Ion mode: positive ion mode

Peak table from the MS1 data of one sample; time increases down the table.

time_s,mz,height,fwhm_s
1045,259.158,1.4e1,4
1045,441.312,1.4e1,4
1045,637.620,3.1e1,6
1045,684.648,2.3e1,6
1045,597.630,1.8e1,5
1045,479.428,1.2e1,4
1046,549.518,3.0e1,8
1046,443.337,2.3e1,3
1046,698.683,2.0e1,5
1046,756.746,1.5e1,5
1046,593.582,4.0e1,13
1046,551.540,3.8e1,13
1046,652.695,3.3e1,4
1046,567.575,3.3e1,5
1046,704.711,2.8e1,7
1046,508.499,1.9e1,3
1046,746.761,1.1e1,3
1047,562.540,4.2e1,5
1047,575.538,3.9e1,9
1047,265.970,3.8e1,15
1047,538.533,4.7e1,8
1047,678.681,4.5e1,5
1047,589.552,3.5e1,6
1047,642.589,3.1e1,7
1047,498.503,2.0e1,8
1047,111.020,1.2e1,11
1048,576.554,4.3e1,4
1048,647.624,3.1e1,6
1048,124.090,1.3e1,6
1048,500.526,1.2e1,8
1048,595.598,3.8e1,9
1048,617.583,2.6e1,4
1048,615.573,2.6e1,8
1048,215.129,2.4e1,15
1048,507.457,2.0e1,9
1048,250.186,1.5e1,5
1049,526.539,3.6e1,4
1049,706.713,2.9e1,7
1049,217.115,2.8e1,6
1049,496.492,2.6e1,8
